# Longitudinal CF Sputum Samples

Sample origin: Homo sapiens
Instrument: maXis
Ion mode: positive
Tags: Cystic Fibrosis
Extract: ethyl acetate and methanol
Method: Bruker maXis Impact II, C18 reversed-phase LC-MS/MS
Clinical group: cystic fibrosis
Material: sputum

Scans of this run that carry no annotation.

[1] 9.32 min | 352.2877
86.0908 6
113.0775 6
124.9974 19
184.0725 100
223.0856 5
251.1079 3
256.2643 3
264.2683 55
264.3109 6
265.2683 22
266.2763 4
291.1543 6
350.2998 6

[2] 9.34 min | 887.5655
124.9998 5
184.0727 100
185.0705 9
204.1806 8
284.0248 9
293.1750 5
304.2391 5
341.3037 9
625.5159 8
627.5380 33
628.5433 23
629.5471 23
683.4858 6
727.5284 6
771.6343 5
818.6214 5
827.5283 5
884.7328 12

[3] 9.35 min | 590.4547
104.1077 32
104.1321 5
105.1063 4
124.9983 15
136.9959 6
143.0092 5
166.0640 4
181.0246 22
184.0707 42
240.0981 20
240.1984 3
242.0981 3
470.2399 3
571.3515 3
587.5464 6
588.4171 5
588.5498 5
590.4551 100

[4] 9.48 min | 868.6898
137.1321 3
146.9775 3
164.9992 4
184.0708 100
185.0751 4
306.9799 3
386.2741 3
398.1564 3
605.5442 11
606.5530 4
607.5525 3
666.5032 5
668.5917 3
687.6388 3
726.5761 5
809.5492 3
864.6815 5
865.6479 3

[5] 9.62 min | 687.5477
95.0805 5
99.0765 7
133.0817 6
170.1202 7
184.0720 100
184.1472 5
185.0854 10
291.2590 6
325.2752 7
339.2868 7
351.2395 4
397.2303 6
409.2462 4
439.3178 4
548.3630 5
549.4954 13
550.4815 5
593.4766 6

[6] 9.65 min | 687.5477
107.0827 8
109.0952 8
111.1137 7
118.0547 7
124.9958 9
184.0726 100
184.1685 8
193.0797 9
225.2170 7
247.1480 8
325.3568 10
339.2847 7
341.3087 9
353.2571 8
390.2729 6
549.4771 21
662.5034 6
685.4405 10

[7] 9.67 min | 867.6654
109.0978 5
117.0828 8
151.1518 5
184.0720 100
214.1206 6
339.2719 5
448.0419 5
471.3726 6
603.5232 5
606.5447 13
646.5973 5
684.5939 6
726.6841 7
798.5433 6
810.5488 5
811.5656 5
813.5639 6
864.6476 8

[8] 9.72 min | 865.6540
95.0844 7
146.9698 8
181.0841 6
184.0726 100
185.0760 16
389.2970 8
503.3316 6
570.3562 5
603.5421 16
604.5468 14
605.5558 9
740.4687 7
793.4508 6
804.5416 5
823.5347 6
825.5623 6
843.5817 6
865.6667 9

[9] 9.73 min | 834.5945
184.0721 100
185.0754 11
236.2363 22
254.2448 4
264.2676 46
265.2722 10
282.2833 5
361.2731 14
462.4642 5
474.4688 13
475.4713 6
476.4776 4
492.4763 80
493.4805 26
693.6133 4
816.5780 13
817.5886 7
834.6022 7

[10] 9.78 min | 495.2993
139.1057 7
193.0379 6
210.0323 5
237.1474 7
309.3281 7
362.1832 6
393.3506 15
495.3008 100

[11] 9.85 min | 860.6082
184.0724 100
185.0740 11
250.2506 3
262.2508 40
263.2565 6
280.2631 4
387.2897 4
389.3011 5
488.4825 5
500.4821 8
518.4935 56
519.4922 20
520.4979 3
842.6003 14
843.6026 4
856.7182 7
857.7137 9
858.7264 9

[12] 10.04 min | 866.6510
184.0724 100
186.0794 6
208.0071 7
267.2658 7
363.2851 7
389.2973 8
418.2718 6
523.4833 6
604.4968 7
610.4564 6
679.6310 7
762.5875 7
802.5933 10
807.5872 7
809.5767 5
809.6410 7
863.5469 6
863.6375 10

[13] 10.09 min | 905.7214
166.1660 7
184.0724 100
184.1142 6
185.0751 11
531.3416 4
627.5247 8
700.6395 4
747.5778 4
761.9431 6
779.5261 7
787.6270 6
789.6089 4
843.6548 4
902.6913 12
903.7057 8

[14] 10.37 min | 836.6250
124.0857 3
146.9790 8
184.0721 100
185.0753 7
186.0740 5
189.1613 4
361.2736 22
362.2689 4
475.3739 6
631.5583 4
649.5081 4
652.6335 3
653.5536 5
655.5599 4
694.6120 5
777.5339 4
833.6518 4
834.6046 7

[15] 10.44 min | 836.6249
86.0935 4
146.9796 5
184.0721 100
337.2678 7
361.2695 13
362.2755 9
363.2681 6
474.3698 6
478.3263 6
651.5956 4
652.5967 4
653.5431 12
655.5737 7
693.6159 6
777.5426 11
778.5499 6
834.6016 6
836.6146 20

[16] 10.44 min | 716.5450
104.1059 2
184.0721 100
185.0718 3
239.2345 2
337.2733 5
339.2894 7
575.4979 16
577.5150 14
578.5185 3

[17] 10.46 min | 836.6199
95.0852 6
146.9830 10
165.0896 4
184.0711 100
207.9982 5
361.2758 27
361.3264 4
362.2742 8
363.2787 5
472.3535 5
631.5804 5
653.5435 8
654.5504 4
655.5604 5
777.5367 16
778.5385 5
834.6202 4
836.6095 14

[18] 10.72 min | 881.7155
124.9903 2
184.0717 100
185.0765 15
186.0837 3
362.2789 2
516.2323 3
518.5062 2
520.4980 3
521.5165 3
536.5081 6
592.4664 4
699.5656 4
819.6123 2
819.6754 3
877.6703 3
878.6938 17
879.7018 6
881.7105 4

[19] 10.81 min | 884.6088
119.0860 3
184.0741 25
265.2486 2
283.0253 3
341.2807 2
347.0928 2
386.2725 2
483.2652 2
627.5357 3
839.5651 2
879.7465 3
880.6960 2
881.5829 2
882.4894 2
882.7313 2
884.6033 100

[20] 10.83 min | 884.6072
175.1343 2
184.0723 24
185.0778 2
186.0774 3
283.0148 2
326.9913 2
705.5852 2
818.5601 2
829.6855 2
871.6085 2
880.6887 4
881.7174 4
882.7095 3
882.7521 2
884.6057 100

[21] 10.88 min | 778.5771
146.9803 35
164.9907 4
184.0725 100
185.0764 14
361.2740 13
387.2907 13
389.3015 13
390.2743 4
420.3287 4
575.5034 16
577.5161 10
577.5610 4
597.4941 26
598.4895 8
599.4991 14
721.4815 26
722.4803 14
723.4954 12

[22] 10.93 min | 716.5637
184.0713 100
185.0770 3
245.2253 4
252.2744 4
264.2678 20
265.2649 6
315.2814 3
335.2157 3
518.5010 4
519.4933 5
520.5086 9
536.5007 4
575.5175 9
576.4931 9
577.5179 12
578.5231 4
698.5598 3
713.5178 3

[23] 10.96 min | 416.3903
105.0668 7
109.0972 11
122.0956 13
141.0922 6
150.0927 20
151.0999 13
164.1035 5
173.0975 5
175.1497 7
235.1024 6
276.1209 7
278.1432 6
416.3894 100

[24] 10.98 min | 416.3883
93.0665 5
121.0982 3
150.0912 39
151.0969 5
315.1441 6
416.3894 100

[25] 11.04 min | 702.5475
184.0720 100
185.0744 5
252.2669 6
264.2666 18
265.2675 3
266.2824 3
279.2632 2
282.2771 5
339.2881 19
340.2946 6
364.2604 2

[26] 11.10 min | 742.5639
97.0986 4
111.1139 3
135.1185 4
184.0721 100
185.0763 5
186.0822 2
265.2451 3
337.2691 4
339.2908 3
341.3054 3
601.5146 14
602.5156 6
603.5291 17
604.5343 5
605.5484 9
683.4981 4
684.5031 4
742.5720 5

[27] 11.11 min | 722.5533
184.0726 100
185.0744 7
186.0770 4
203.1789 4
279.2682 8
361.2719 25
362.2752 3
364.2594 7
438.2992 2
577.5201 2
578.5172 4
583.5032 4
681.5060 3
720.5848 6
722.5524 100

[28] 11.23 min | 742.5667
113.1212 3
146.9813 4
164.0091 4
184.0715 100
185.0755 5
265.2516 4
468.3839 2
559.5092 3
601.5150 12
602.5316 5
603.5337 15
604.5329 7
605.5479 13
680.5077 3
683.4954 7
703.4636 5
740.5408 2
742.5708 6

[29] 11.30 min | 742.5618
149.1300 4
164.0041 5
184.0721 100
339.2896 4
363.1778 7
364.1776 4
373.3097 3
419.2329 6
577.5124 3
601.5206 13
602.5209 6
603.5359 17
604.5321 6
605.5493 21
683.5047 6
684.5147 6
703.4623 3
740.5305 3

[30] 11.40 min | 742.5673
141.1242 4
146.9792 6
164.0055 5
184.0724 100
247.2439 7
251.0947 4
265.2477 5
537.5294 4
601.5202 13
602.5223 7
603.5348 35
604.5306 7
605.5470 21
606.5543 3
683.4830 4
683.5507 5
703.4648 10
740.5677 4

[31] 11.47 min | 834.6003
146.9780 53
184.0720 100
185.0721 14
239.0915 18
355.0681 22
361.2732 62
629.5545 19
649.5234 15
651.5394 30
652.5357 30
653.5422 14
774.5712 14
775.5272 48
776.5350 29
777.5094 12
831.6137 12
832.5926 26
834.6015 61

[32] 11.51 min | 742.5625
146.9805 4
184.0719 100
185.0753 6
305.1739 3
317.2164 3
339.2855 10
341.3087 3
537.5206 3
599.4932 3
601.5170 17
602.5174 4
603.5358 30
604.5337 5
605.4758 4
605.5434 16
683.5096 10
703.4677 5
740.5463 6

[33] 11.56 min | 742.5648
109.1003 3
137.1251 3
164.0075 8
184.0716 100
247.2387 5
279.2680 4
339.2949 4
537.5210 5
577.5252 4
601.5169 12
602.5165 11
603.5350 29
604.5404 10
605.5567 27
683.4999 3
697.5084 4
703.4722 10
740.5452 9

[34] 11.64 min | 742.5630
81.0735 4
121.0995 5
135.1178 4
146.9798 10
164.0072 13
184.0723 100
185.0741 8
265.2533 5
601.5140 14
602.5187 5
603.5335 30
604.5350 6
605.5441 24
605.6188 5
683.5142 5
684.5866 4
703.4641 19
739.5732 4

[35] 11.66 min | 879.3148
125.0010 6
137.0560 5
146.9774 6
161.0961 6
184.0750 100
185.0791 25
191.1102 5
343.1015 6
392.2886 7
551.6056 6
671.6359 5
703.5515 6
808.5848 6
810.5845 5
817.6024 7
876.6976 13
877.6893 18
879.3083 47

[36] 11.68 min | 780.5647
119.0843 4
146.9796 14
184.0735 100
185.0766 6
339.2823 4
340.2818 3
361.2736 12
362.2759 4
389.3047 7
418.3007 6
441.2443 4
446.3500 3
597.4733 7
599.5016 6
601.4979 5
637.5561 7
723.4940 7
780.5581 10

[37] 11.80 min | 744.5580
85.0606 9
107.0821 8
138.1370 8
184.0720 100
185.0734 9
267.2689 16
279.2706 11
417.2506 8
601.5314 13
602.5220 9
603.5373 35
604.5392 13
605.4717 13
605.5540 38
606.5504 14
703.4538 19
704.4788 14
741.6985 9

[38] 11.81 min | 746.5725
121.1009 7
135.1192 7
164.0067 11
184.0723 100
185.0752 10
201.1585 7
339.2933 7
359.2555 8
361.2744 32
390.2820 7
463.2232 7
601.5106 8
602.5264 12
603.5332 28
604.5323 40
605.5473 76
606.4868 8
606.5499 25

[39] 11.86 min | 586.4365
165.0879 7
211.0927 4
219.2024 5
223.0882 6
225.1026 5
296.1674 4
306.1204 6
313.1642 5
362.1904 8
363.1826 6
418.2508 16
419.2566 9
474.3127 100
475.3176 26
530.3707 32
531.3793 6
532.3827 7
586.4354 12

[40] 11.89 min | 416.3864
95.0850 7
96.0350 5
97.0687 14
105.0839 10
122.0931 8
123.1172 9
137.0990 7
150.0905 13
151.1032 8
155.0623 6
167.0922 6
180.1107 6
373.2427 5
416.3892 100

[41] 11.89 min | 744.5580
107.0858 3
146.9830 4
164.0057 18
184.0720 100
184.1090 5
186.0735 4
339.2870 7
601.5201 9
603.5369 17
604.5424 8
605.4822 6
605.5496 24
606.5553 14
683.4896 6
684.5172 4
703.4598 18
704.4847 4
742.5666 6

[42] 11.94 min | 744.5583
97.0997 5
146.9807 4
164.0084 9
182.0133 5
184.0719 100
265.2546 9
601.5157 8
602.5246 6
603.5376 11
604.5476 8
605.4849 6
605.5488 27
606.5001 5
606.5481 10
683.4870 4
703.4698 20
704.4726 5
742.5718 4

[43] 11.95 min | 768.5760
86.0950 6
120.9627 5
146.9807 5
164.0074 19
184.0730 100
185.0760 6
195.0083 4
341.3029 4
605.5479 4
627.5259 8
628.5282 6
707.4985 3
709.5249 5
711.5262 4
725.5109 4
729.4991 5
766.5703 9
768.5662 12

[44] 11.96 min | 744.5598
120.9679 5
145.9951 6
149.1343 5
164.0055 10
184.0730 100
267.2660 5
386.2446 5
463.2252 6
601.5138 11
602.5206 7
603.5316 19
604.5411 9
605.4905 9
605.5459 32
606.5538 13
703.4648 18
704.4683 8
742.5763 5

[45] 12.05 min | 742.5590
95.0818 10
120.9653 10
164.0080 13
184.0714 100
263.2374 9
265.2607 8
463.2209 13
537.5315 10
566.5466 8
600.4990 7
601.5145 16
603.5282 41
604.5444 11
605.5440 25
683.4951 14
684.5019 8
703.4665 13
742.5685 13

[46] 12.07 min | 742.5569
86.0941 20
164.0081 14
184.0724 100
279.2710 12
337.2681 6
463.2215 9
566.5485 9
577.5209 8
584.5620 7
601.5164 44
603.5355 23
604.5255 14
605.4820 14
605.5314 28
682.4781 9
683.5047 13
703.4657 15
742.5646 11

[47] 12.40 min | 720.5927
91.0551 7
123.0778 8
127.1430 6
130.0794 6
131.0797 7
141.1277 6
164.9905 7
184.0735 100
185.0788 11
203.1796 10
266.2805 13
279.2659 11
361.2724 43
364.2548 11
438.2964 9
577.5198 57
583.5287 7
681.4728 8

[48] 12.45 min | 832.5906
95.0853 10
146.9773 14
184.0741 100
185.0781 17
362.2753 15
474.3812 11
489.3491 10
627.5300 15
649.5220 24
650.5236 17
651.5400 30
652.5312 10
773.5010 13
774.5697 22
775.5137 18
775.5611 11
776.5516 10
776.5919 10

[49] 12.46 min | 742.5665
164.0071 43
184.0729 100
195.0638 10
239.0507 23
257.0685 13
279.2642 13
463.2307 10
577.5145 9
599.5042 9
601.5140 11
603.5333 39
604.5261 25
605.5512 17
633.4260 9
679.4721 9
683.4954 18
703.4625 24
742.5755 10

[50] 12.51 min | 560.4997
123.1211 8
137.0903 6
165.0878 8
184.0659 4
191.1063 5
253.1575 5
261.1423 4
282.1039 4
285.1465 4
295.2050 6
445.3315 5
481.3619 4
485.3162 5
544.4762 5
558.4715 6
560.5049 100

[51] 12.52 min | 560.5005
110.1024 6
113.0912 4
114.0856 5
121.0972 4
165.0555 6
177.1609 5
178.1658 6
233.1346 4
255.1557 5
278.3456 4
279.1247 4
287.1211 4
293.1638 4
364.3002 6
404.2768 4
429.3401 5
558.4152 5
560.5023 100

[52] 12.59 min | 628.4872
112.0452 5
123.0416 13
133.1126 10
175.1474 4
183.0669 7
209.1158 5
233.0807 5
266.2837 5
277.1802 5
325.1653 6
325.3211 5
355.0722 4
393.0325 5
560.5007 100
561.4987 18
562.5110 7
563.5010 4
626.5921 5

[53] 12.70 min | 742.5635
93.0699 9
164.0057 21
184.0711 100
203.1815 9
265.2511 15
279.2691 17
463.2219 22
577.5189 10
599.5047 19
601.5320 18
603.5316 76
605.4869 16
605.5496 58
683.4951 19
697.4793 9
703.4683 27
740.5096 17
742.5668 13

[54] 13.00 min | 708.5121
184.0733 100
185.0751 9
439.1992 15
495.2661 52
495.3251 6
496.2661 25
496.3593 6
497.2691 6
551.3326 80
552.3330 27
564.5029 6
607.3888 80
607.4564 7
608.3949 18
663.4531 60
664.4537 28
665.4758 7
705.5494 7

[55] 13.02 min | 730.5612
184.0719 100
185.0754 6
307.3040 3
337.2733 16
339.2878 24
340.2920 3
392.2902 4
588.5436 3
685.4346 7
686.4355 15
687.4395 7

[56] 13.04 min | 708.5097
184.0722 22
185.0723 3
439.2051 7
440.2076 3
495.2641 82
496.2694 25
497.2690 4
551.3284 96
552.3301 43
553.3372 6
554.3397 2
607.3892 100
608.3958 37
609.3893 7
663.4508 75
664.4595 26
665.4633 9
708.5060 2

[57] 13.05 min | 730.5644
86.0929 2
95.0797 4
99.1183 2
163.1567 2
184.0710 100
337.2727 6
338.2794 3
339.2873 18
340.2900 5
390.2708 2
392.2863 3
587.5447 2
589.5516 4
668.4949 2
685.4326 13
686.4352 32
687.4384 8
728.5591 3

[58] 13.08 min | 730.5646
135.1154 3
184.0724 100
185.0744 10
308.2925 2
337.2728 9
338.2768 5
339.2885 20
340.2917 6
365.3040 3
392.2904 7
393.2921 3
495.2574 2
587.5577 3
591.5467 2
685.4362 10
686.4405 32
687.4452 12
728.4757 2

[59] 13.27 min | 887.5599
184.0711 76
269.2209 7
283.0172 100
285.0278 6
341.3020 43
342.3035 7
343.3143 5
395.3176 6
603.5288 14
605.5460 14
606.5491 9
607.5686 7
627.5267 74
628.5423 29
629.5438 43
630.5546 8
885.5435 25
887.5552 15

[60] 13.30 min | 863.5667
81.0691 6
139.1047 7
179.1775 5
184.0715 35
186.0781 6
204.1291 5
249.2559 5
265.2498 5
267.2657 6
273.9153 6
283.0238 5
404.8757 5
501.2769 6
602.5789 6
603.5320 100
604.5394 40
605.5484 30
606.5455 9

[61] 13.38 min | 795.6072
86.0983 2
184.0717 100
185.0733 9
186.0760 4
605.5538 5
606.5518 18
607.5606 9
608.5615 4
795.6133 7

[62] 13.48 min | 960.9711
220.1372 67
272.1399 88
290.9251 70
332.9235 59
361.2695 59
371.0097 63
447.1525 59
763.5910 90
779.4379 68
790.5573 59
838.1374 66
861.9592 61
878.6802 100
890.0654 64
895.3369 79
914.4821 76
916.6513 76
938.6526 75

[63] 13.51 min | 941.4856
120.0814 64
185.1277 59
292.9526 64
295.1413 66
359.1712 83
467.7286 60
581.2048 71
627.5243 79
777.6266 59
779.4292 100
803.2717 64
814.1839 62
842.7019 64
865.0645 94
876.8350 77
915.4289 59
930.3738 62
931.5310 64

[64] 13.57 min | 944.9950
101.0704 22
173.1258 13
202.0354 13
215.1331 12
295.9071 15
340.1680 14
352.9718 16
359.1750 18
631.8198 11
719.3051 13
824.2206 12
828.1736 15
836.6451 13
912.2363 14
927.8228 15
933.4374 14
940.3063 11
944.9979 100

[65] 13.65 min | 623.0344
110.0668 13
170.1172 13
208.9593 14
212.9587 14
252.0056 17
296.8393 14
349.9637 20
370.9498 15
388.1530 17
398.9662 14
476.0084 16
477.9324 13
477.9883 37
487.4572 13
522.4705 19
540.0046 53
558.0190 22
623.0312 100
